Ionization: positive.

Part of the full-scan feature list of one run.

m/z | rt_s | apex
590.331 | 387 | 1.0e4
239.636 | 387 | 9.2e3
489.774 | 387 | 5.2e3
508.753 | 387 | 4.7e3
529.293 | 387 | 4.6e3
836.500 | 387 | 3.9e3
321.209 | 387 | 3.8e3
498.784 | 387 | 3.8e3
553.320 | 387 | 3.1e3
288.642 | 387 | 3.0e3
497.250 | 388 | 1.3e4
757.920 | 388 | 9.4e3
917.596 | 388 | 9.1e3
282.652 | 388 | 7.9e3
373.872 | 388 | 6.2e3
939.565 | 388 | 5.1e3
435.217 | 388 | 4.9e3
758.928 | 388 | 4.3e3
621.279 | 388 | 3.3e3
524.157 | 388 | 2.4e4
184.073 | 388 | 1.6e4
801.999 | 388 | 1.3e4
533.841 | 388 | 1.1e4
533.343 | 388 | 9.1e3
492.311 | 388 | 8.4e3
323.134 | 388 | 7.4e3
771.461 | 388 | 6.4e3
290.640 | 388 | 6.2e3
497.748 | 388 | 5.8e3
271.650 | 388 | 5.6e3
240.099 | 388 | 5.3e3
470.788 | 388 | 4.8e3
805.004 | 388 | 4.6e3
542.828 | 388 | 4.3e3
738.947 | 388 | 3.7e3
749.939 | 388 | 3.5e3
794.010 | 388 | 3.0e3
491.309 | 388 | 2.1e4
273.166 | 388 | 1.7e4
289.658 | 388 | 1.7e4
802.501 | 388 | 1.1e4
526.887 | 388 | 9.6e3
508.286 | 388 | 8.9e3
552.317 | 388 | 8.5e3
736.912 | 388 | 8.0e3
470.793 | 388 | 4.1e3
501.301 | 388 | 4.0e3
492.819 | 388 | 3.2e3
715.901 | 388 | 3.1e3
551.313 | 388 | 3.1e3
288.141 | 388 | 3.0e3
607.311 | 389 | 2.2e4
420.287 | 389 | 1.9e4
364.259 | 389 | 1.0e4
521.833 | 389 | 9.6e3
177.957 | 389 | 8.7e3
251.152 | 389 | 7.3e3
439.896 | 389 | 7.0e3
981.608 | 389 | 5.8e3
550.317 | 389 | 5.7e3
230.638 | 389 | 5.4e3
759.970 | 389 | 5.2e3
728.931 | 389 | 4.1e3
782.002 | 389 | 3.5e3
159.947 | 389 | 3.1e3
759.571 | 389 | 3.1e3
506.782 | 389 | 3.0e3
806.001 | 389 | 2.9e3
913.530 | 389 | 2.0e4
284.296 | 389 | 2.0e4
417.236 | 389 | 1.5e4
717.942 | 389 | 1.2e4
518.775 | 389 | 9.4e3
875.587 | 389 | 7.8e3
770.961 | 389 | 7.1e3
477.778 | 389 | 6.4e3
509.284 | 389 | 5.0e3
372.345 | 389 | 4.0e3
998.086 | 389 | 3.7e3
897.560 | 389 | 3.7e3
315.143 | 389 | 3.6e3
449.783 | 389 | 3.5e3
729.426 | 389 | 3.4e3
870.492 | 389 | 3.2e3
583.813 | 389 | 3.0e3
456.218 | 389 | 2.1e4
479.298 | 389 | 1.4e4
506.278 | 389 | 1.2e4
426.731 | 389 | 1.2e4
364.263 | 389 | 9.6e3
247.630 | 389 | 6.6e3
476.747 | 389 | 5.9e3
290.158 | 389 | 5.5e3
451.212 | 389 | 5.0e3
331.621 | 389 | 5.0e3
510.787 | 389 | 4.9e3
628.289 | 389 | 3.8e3
302.632 | 389 | 3.6e3
623.298 | 390 | 1.5e4
474.229 | 390 | 1.3e4
494.217 | 390 | 7.8e3
395.255 | 390 | 4.8e3
522.251 | 390 | 1.8e4
566.313 | 390 | 8.3e3
539.238 | 390 | 6.5e3
529.369 | 390 | 3.4e3
547.344 | 390 | 3.3e3
578.277 | 390 | 3.1e3
269.660 | 390 | 3.1e3
583.305 | 390 | 2.9e3
530.323 | 390 | 9.6e3
471.328 | 390 | 5.0e3
612.319 | 390 | 4.1e3
544.234 | 390 | 3.5e3
198.941 | 391 | 1.2e4
231.908 | 391 | 6.8e3
151.035 | 391 | 6.8e3
229.143 | 391 | 3.8e3
562.243 | 391 | 5.2e3
548.370 | 391 | 1.2e4
448.339 | 391 | 5.9e3
564.299 | 391 | 5.8e3
570.355 | 391 | 4.8e3
400.304 | 392 | 4.6e3
363.318 | 392 | 3.9e3
305.663 | 392 | 1.2e4
621.295 | 392 | 1.1e4
625.390 | 392 | 5.9e3
319.138 | 392 | 5.5e3
445.331 | 392 | 4.2e3
518.257 | 392 | 1.7e4
581.307 | 392 | 1.6e4
637.266 | 392 | 1.2e4
563.300 | 392 | 5.7e3
457.205 | 392 | 3.4e3
301.614 | 392 | 3.2e3
82.017 | 392 | 3.0e3
468.308 | 393 | 8.4e3
300.992 | 393 | 7.3e3
497.341 | 393 | 3.1e3
533.387 | 393 | 1.1e4
406.271 | 393 | 1.0e4
361.234 | 393 | 1.9e4
274.656 | 393 | 9.4e3
158.961 | 393 | 3.5e3
428.342 | 393 | 3.5e3
399.175 | 393 | 6.8e3
301.139 | 393 | 5.5e3
355.068 | 393 | 3.2e3
143.996 | 394 | 1.6e4
411.092 | 394 | 1.5e4
371.099 | 394 | 3.4e3
574.312 | 394 | 3.2e3
790.555 | 394 | 3.1e3
255.945 | 394 | 9.5e3
165.989 | 394 | 4.5e3
217.107 | 394 | 3.9e3
239.966 | 394 | 6.2e3
445.337 | 395 | 4.1e3
342.336 | 395 | 1.8e4
512.307 | 396 | 6.8e3
461.232 | 396 | 4.4e3
258.130 | 396 | 3.9e3
217.104 | 396 | 3.6e3
762.588 | 396 | 3.3e3
252.643 | 396 | 6.6e3
326.379 | 397 | 5.2e3
824.532 | 397 | 3.5e3
782.564 | 397 | 2.4e4
482.235 | 397 | 1.9e4
270.609 | 397 | 1.2e4
520.233 | 397 | 9.4e3
965.562 | 397 | 6.5e3
446.304 | 397 | 6.1e3
390.278 | 397 | 4.2e3
244.648 | 397 | 3.0e3
587.238 | 397 | 2.9e3
483.287 | 397 | 2.2e4
292.300 | 397 | 2.1e4
464.814 | 397 | 1.6e4
725.556 | 397 | 1.0e4
808.582 | 397 | 9.1e3
310.309 | 397 | 7.0e3
546.339 | 397 | 6.8e3
502.763 | 397 | 4.2e3
867.542 | 397 | 3.4e3
279.612 | 397 | 3.3e3
443.248 | 398 | 1.3e4
565.255 | 398 | 9.6e3
441.209 | 398 | 9.1e3
505.320 | 398 | 7.6e3
244.149 | 398 | 5.2e3
428.335 | 398 | 3.3e3
243.644 | 398 | 1.1e4
508.606 | 398 | 7.5e3
592.327 | 398 | 7.5e3
528.342 | 398 | 1.1e4
525.311 | 398 | 8.1e3
586.326 | 398 | 5.3e3
315.643 | 398 | 4.5e3
265.676 | 398 | 4.2e3
655.331 | 398 | 3.2e3
507.363 | 399 | 1.1e4
632.324 | 399 | 8.0e3
272.659 | 399 | 7.8e3
548.608 | 399 | 5.9e3
285.674 | 399 | 3.8e3
440.411 | 399 | 1.3e4
253.633 | 399 | 5.5e3
335.639 | 399 | 4.3e3
490.290 | 399 | 5.9e3
736.482 | 400 | 7.0e3
471.327 | 400 | 3.2e3
316.632 | 400 | 3.6e3
510.586 | 401 | 3.8e3
309.278 | 401 | 1.0e4
594.307 | 401 | 8.6e3
766.528 | 401 | 5.1e3
283.661 | 401 | 4.7e3
156.043 | 401 | 3.3e3
282.907 | 401 | 3.1e3
167.012 | 402 | 1.1e4
160.987 | 402 | 3.1e3
366.320 | 402 | 3.1e3
151.096 | 402 | 8.9e3
506.329 | 402 | 8.6e3
343.224 | 402 | 8.3e3
722.504 | 402 | 7.2e3
692.458 | 402 | 6.5e3
406.263 | 402 | 5.1e3
282.903 | 402 | 3.1e3
350.325 | 403 | 2.3e4
394.350 | 403 | 5.3e3
389.222 | 403 | 4.0e3
440.376 | 403 | 5.2e3
311.274 | 403 | 3.5e3
228.233 | 404 | 9.8e3
678.476 | 404 | 9.3e3
73.532 | 404 | 3.1e3
142.977 | 404 | 1.6e4
245.635 | 404 | 7.8e3
627.535 | 404 | 4.0e3
447.222 | 404 | 4.0e3
474.294 | 404 | 9.0e3
648.431 | 404 | 5.6e3
447.215 | 404 | 3.4e3
110.008 | 404 | 8.9e3
490.260 | 404 | 5.4e3
496.374 | 404 | 3.9e3
156.041 | 404 | 3.6e3
169.046 | 404 | 3.4e3
634.450 | 405 | 1.2e4
128.019 | 405 | 8.2e3
126.989 | 405 | 3.6e3
184.003 | 406 | 6.7e3
604.406 | 406 | 5.1e3
337.104 | 406 | 3.7e3
261.130 | 406 | 3.3e3
426.358 | 406 | 9.9e3
229.139 | 406 | 3.2e3
590.426 | 406 | 1.3e4
134.117 | 406 | 7.1e3
494.322 | 407 | 2.3e4
232.927 | 407 | 4.9e3
282.903 | 407 | 3.4e3
546.400 | 407 | 1.1e4
534.392 | 408 | 5.5e3
523.233 | 408 | 5.3e3
551.354 | 408 | 3.0e3
287.662 | 408 | 7.7e3
313.273 | 408 | 7.0e3
239.966 | 408 | 6.7e3
512.309 | 408 | 3.5e3
558.353 | 408 | 7.0e3
507.328 | 408 | 5.2e3
560.381 | 408 | 4.4e3
125.087 | 409 | 5.2e3
502.374 | 409 | 7.0e3
272.933 | 409 | 5.1e3
458.345 | 409 | 3.9e3
463.302 | 410 | 5.6e3
419.275 | 410 | 6.3e3
375.249 | 410 | 6.3e3
217.104 | 410 | 5.3e3
549.250 | 410 | 4.7e3
474.296 | 411 | 1.3e4
472.399 | 411 | 8.1e3
245.635 | 411 | 9.3e3
447.215 | 411 | 4.5e3
413.266 | 411 | 4.1e3
516.356 | 411 | 3.8e3
574.387 | 411 | 9.2e3
360.361 | 412 | 1.3e4
496.376 | 412 | 1.3e4
324.290 | 412 | 6.5e3
428.745 | 413 | 1.1e4
391.282 | 413 | 3.8e3
504.307 | 413 | 1.8e4
260.641 | 413 | 1.2e4
520.274 | 413 | 9.6e3
330.247 | 413 | 3.1e3
261.137 | 413 | 5.1e3
477.228 | 413 | 4.4e3
273.914 | 414 | 3.4e3
562.327 | 414 | 3.3e3
184.072 | 414 | 7.1e3
490.329 | 414 | 6.8e3
323.638 | 414 | 5.2e3
290.665 | 414 | 3.1e3
240.102 | 414 | 2.9e3
440.371 | 415 | 9.1e3
524.607 | 415 | 8.2e3
506.359 | 415 | 3.8e3
290.670 | 415 | 3.2e3
705.584 | 415 | 3.0e3
608.323 | 415 | 1.3e4
609.324 | 415 | 3.5e3
627.534 | 415 | 4.6e3
476.372 | 415 | 6.7e3
454.609 | 415 | 5.5e3
261.130 | 416 | 4.2e3
400.273 | 416 | 5.2e3
705.579 | 416 | 3.3e3
472.366 | 416 | 3.1e3
273.917 | 416 | 3.7e3
229.142 | 417 | 3.3e3
217.104 | 417 | 5.6e3
312.363 | 417 | 9.8e3
478.329 | 418 | 2.2e4
225.911 | 418 | 7.2e3
125.084 | 418 | 6.0e3
413.272 | 418 | 5.0e3
526.312 | 418 | 4.5e3
437.195 | 418 | 3.4e3
309.203 | 418 | 9.0e3
297.239 | 418 | 4.1e3
400.378 | 418 | 6.4e3
115.963 | 418 | 5.4e3
273.914 | 418 | 3.6e3
184.003 | 419 | 6.6e3
412.777 | 419 | 4.9e3
371.265 | 419 | 1.0e4
574.387 | 419 | 7.8e3
688.519 | 419 | 5.5e3
450.290 | 419 | 4.1e3
343.285 | 419 | 4.0e3
669.414 | 419 | 3.4e3
369.293 | 419 | 3.0e3
577.519 | 419 | 3.3e3
508.339 | 420 | 1.3e4
165.988 | 420 | 6.9e3
644.492 | 420 | 7.4e3
367.321 | 420 | 7.1e3
441.190 | 420 | 4.5e3
294.670 | 420 | 3.8e3
101.950 | 421 | 1.0e4
280.099 | 421 | 6.6e3
151.035 | 421 | 6.3e3
566.276 | 421 | 2.4e4
867.542 | 421 | 1.1e4
588.258 | 421 | 6.9e3
302.616 | 421 | 5.9e3
448.288 | 421 | 5.8e3
583.266 | 421 | 5.7e3
727.563 | 421 | 4.0e3
893.555 | 421 | 3.8e3
768.584 | 421 | 3.4e3
258.130 | 421 | 3.3e3
605.249 | 421 | 3.2e3
589.176 | 421 | 3.2e3
538.244 | 421 | 2.2e4
518.256 | 421 | 1.2e4
600.467 | 421 | 8.3e3
529.252 | 421 | 4.8e3
270.144 | 421 | 4.4e3
512.281 | 421 | 4.3e3
279.612 | 421 | 4.0e3
579.271 | 421 | 3.4e3
515.787 | 421 | 3.2e3
640.426 | 421 | 3.1e3
760.929 | 421 | 3.1e3
461.264 | 422 | 2.1e4
310.309 | 422 | 2.0e4
504.533 | 422 | 1.0e4
500.245 | 422 | 7.6e3
483.945 | 422 | 7.4e3
985.608 | 422 | 5.8e3
520.770 | 422 | 5.6e3
963.638 | 422 | 1.4e4
273.163 | 422 | 9.6e3
290.139 | 422 | 6.0e3
421.271 | 422 | 5.4e3
464.534 | 422 | 4.1e3
493.810 | 422 | 4.1e3
271.980 | 422 | 3.7e3
530.254 | 422 | 3.5e3
252.653 | 422 | 2.9e3
541.293 | 422 | 9.5e3
556.443 | 422 | 7.3e3
781.951 | 422 | 3.9e3
